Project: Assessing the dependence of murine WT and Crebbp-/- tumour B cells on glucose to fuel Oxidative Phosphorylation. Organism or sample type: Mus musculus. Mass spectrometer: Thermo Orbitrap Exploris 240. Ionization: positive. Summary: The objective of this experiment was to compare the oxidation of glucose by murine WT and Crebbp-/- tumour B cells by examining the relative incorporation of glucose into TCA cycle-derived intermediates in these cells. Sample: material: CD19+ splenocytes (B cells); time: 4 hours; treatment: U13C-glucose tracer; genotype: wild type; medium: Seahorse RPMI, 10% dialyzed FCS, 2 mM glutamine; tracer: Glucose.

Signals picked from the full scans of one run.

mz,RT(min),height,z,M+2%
214.091,8.10,2.9e6,-,-
184.073,8.10,1.8e6,-,-
148.060,8.12,2.2e7,-,-
214.091,8.16,3.8e6,1,-
194.118,8.16,1.6e6,-,-
100.076,8.18,5.5e6,-,-
171.113,8.18,3.5e6,-,-
130.050,8.19,3.8e6,1,2
184.073,8.19,2.8e6,-,-
202.078,8.19,1.5e6,-,-
194.085,8.19,1.4e6,-,-
359.148,8.19,1.4e6,1,5
84.045,8.19,1.4e6,1,-
148.060,8.21,3.8e7,1,2
102.055,8.21,1.3e6,1,-
100.076,8.22,4.9e6,-,-
118.061,8.22,1.5e6,-,-
147.077,8.22,1.1e6,-,-
250.051,8.24,1.1e6,-,-
95.061,8.24,1.1e6,-,-
234.077,8.27,5.5e6,-,-
171.113,8.27,3.4e6,-,-
118.061,8.29,2.4e6,1,7
194.118,8.35,1.5e6,-,-
184.073,8.36,4.9e7,1,1
395.161,8.36,4.4e6,1,5
206.055,8.36,1.4e6,1,-
367.139,8.36,1.3e6,1,-
262.051,8.39,3.8e6,1,3
134.045,8.41,1.0e7,1,2
234.077,8.42,4.0e6,-,-
214.091,8.42,3.0e6,-,-
194.085,8.42,1.1e6,-,-
88.039,8.44,1.1e6,1,-
171.113,8.47,3.6e6,-,-
214.091,8.47,3.0e6,-,-
194.118,8.47,1.6e6,-,-
104.071,8.50,4.6e6,-,-
104.071,8.55,4.7e6,-,-
100.076,8.56,4.9e6,-,-
100.076,8.63,5.1e6,-,-
234.077,8.63,5.0e6,-,-
104.071,8.63,4.9e6,-,-
234.077,8.69,5.1e6,-,-
171.113,8.72,3.3e6,-,-
214.091,8.72,2.0e6,-,-
194.118,8.72,1.5e6,-,-
100.076,8.75,5.1e6,-,-
212.095,8.77,4.2e7,-,-
95.061,8.77,1.1e6,-,-
234.077,8.78,5.1e6,-,-
104.071,8.78,4.2e6,-,-
100.076,8.83,4.8e6,-,-
194.118,8.85,1.4e6,-,-
428.037,8.95,1.3e6,1,6
171.113,9.05,3.5e6,-,-
194.118,9.05,1.4e6,-,-
95.061,9.05,1.1e6,-,-
212.095,9.06,5.4e7,-,-
100.076,9.06,5.1e6,-,-
142.026,9.06,3.8e6,1,-
214.091,9.06,2.5e6,-,-
283.046,9.06,2.3e6,1,2
353.114,9.06,1.7e6,1,5
112.087,9.06,1.5e6,-,-
202.078,9.13,1.4e6,-,-
100.076,9.16,5.2e6,-,-
194.118,9.17,1.3e6,-,-
416.861,9.20,2.7e6,-,-
100.076,9.23,5.3e6,-,-
100.076,9.32,5.3e6,-,-
202.078,9.37,1.4e6,-,-
194.118,9.37,1.2e6,-,-
194.118,9.48,1.3e6,-,-
214.091,9.50,1.6e6,-,-
104.071,9.54,2.0e6,-,-
214.091,9.60,1.7e6,-,-
112.087,9.60,1.2e6,-,-
100.076,9.64,5.5e6,-,-
100.076,9.67,5.0e6,-,-
104.071,9.67,2.3e6,-,-
194.118,9.68,1.2e6,-,-
214.091,9.71,1.6e6,-,-
202.078,9.71,1.4e6,-,-
104.107,9.74,2.1e6,-,-
171.113,9.76,2.7e6,-,-
100.076,9.77,5.5e6,-,-
214.091,9.77,1.9e6,1,-
194.118,9.77,1.3e6,-,-
212.095,9.79,4.0e7,-,-
104.071,9.79,2.7e6,-,-
112.087,9.79,1.3e6,-,-
104.107,9.81,3.7e6,1,-
234.077,9.81,1.1e6,-,-
100.076,9.92,5.5e6,-,-
104.071,9.92,2.6e6,-,-
214.091,9.92,1.9e6,-,-
95.061,9.93,1.0e6,-,-
104.071,9.95,3.0e6,-,-
234.077,9.98,1.2e6,-,-
194.118,10.02,1.3e6,-,-
214.091,10.07,1.9e6,-,-
104.071,10.15,2.8e6,-,-
100.076,10.24,5.4e6,-,-
194.118,10.29,1.3e6,-,-
104.071,10.31,2.9e6,-,-
202.078,10.31,1.4e6,-,-
214.091,10.37,1.9e6,-,-
194.118,10.37,1.4e6,-,-
100.076,10.43,5.4e6,-,-
194.118,10.49,1.2e6,-,-
104.071,10.59,3.1e6,1,-
234.077,10.62,1.7e6,-,-
100.076,10.64,5.6e6,-,-
212.095,10.65,4.3e7,-,-
171.113,10.65,3.0e6,-,-
112.087,10.65,1.5e6,-,-
194.118,10.65,1.4e6,-,-
104.071,10.72,3.0e6,-,-
100.076,10.77,5.0e6,-,-
194.118,10.81,1.4e6,-,-
95.061,10.83,1.0e6,-,-
100.076,10.85,5.4e6,-,-
104.071,10.93,3.0e6,-,-
214.091,10.99,1.8e6,-,-
194.118,11.01,1.3e6,-,-
194.118,11.07,1.2e6,-,-
100.076,11.09,5.5e6,-,-
214.091,11.09,1.8e6,-,-
234.077,11.10,2.2e6,-,-
202.078,11.12,1.3e6,-,-
104.071,11.13,3.2e6,-,-
104.071,11.34,3.0e6,-,-
100.076,11.39,5.3e6,-,-
234.077,11.46,2.5e6,-,-
100.076,11.47,5.3e6,-,-
194.118,11.49,1.3e6,-,-
100.076,11.52,5.4e6,-,-
100.076,11.60,5.4e6,1,-
104.071,11.62,3.0e6,-,-
234.077,11.62,2.7e6,-,-
194.118,11.63,1.2e6,-,-
214.091,11.67,2.0e6,-,-
95.061,11.67,1.0e6,-,-
112.087,11.76,1.4e6,-,-
194.118,11.80,1.3e6,-,-
100.076,11.84,5.8e6,-,-
234.077,11.91,3.0e6,-,-
194.118,11.92,1.2e6,-,-
214.091,12.04,1.7e6,-,-
234.077,12.05,3.0e6,-,-
104.071,12.05,2.7e6,-,-
100.076,12.09,5.8e6,-,-
214.091,12.13,1.9e6,1,-
194.118,12.13,1.3e6,-,-
104.071,12.15,2.7e6,-,-
234.077,12.17,3.2e6,-,-
194.118,12.25,1.2e6,-,-
194.118,12.30,1.1e6,-,-
100.076,12.31,5.7e6,-,-
234.077,12.34,3.3e6,-,-
194.118,12.36,1.2e6,-,-
104.071,12.38,2.7e6,-,-
112.087,12.38,1.3e6,-,-
175.119,12.41,3.2e6,-,-
234.077,12.41,3.0e6,-,-
194.118,12.52,1.1e6,-,-
176.122,12.56,2.0e6,1,-
95.061,12.56,1.0e6,-,-
175.119,12.57,3.1e7,1,-
386.207,12.57,2.1e6,1,4
202.078,12.57,1.4e6,-,-
214.091,12.65,1.7e6,-,-
194.118,12.65,1.2e6,-,-
100.076,12.67,5.6e6,-,-
100.076,12.70,5.8e6,-,-
234.077,12.80,3.1e6,-,-
214.091,12.80,1.7e6,-,-
104.071,12.85,2.6e6,-,-
112.087,12.86,1.4e6,-,-
100.076,12.88,5.7e6,-,-
234.077,12.94,3.3e6,-,-
214.091,13.03,1.7e6,-,-
194.118,13.03,1.3e6,-,-
234.077,13.06,3.4e6,-,-
104.071,13.06,2.4e6,-,-
100.076,13.20,5.7e6,1,-
234.077,13.24,3.4e6,-,-
104.071,13.25,2.3e6,-,-
112.087,13.27,1.3e6,-,-
100.076,13.28,5.6e6,-,-
171.113,13.40,2.4e6,-,-
214.091,13.40,2.1e6,-,-
194.118,13.40,1.3e6,-,-
234.077,13.49,3.3e6,-,-
214.091,13.49,1.6e6,-,-
194.118,13.49,1.1e6,-,-
100.076,13.51,5.7e6,-,-
214.091,13.57,1.7e6,-,-
234.077,13.59,3.3e6,-,-
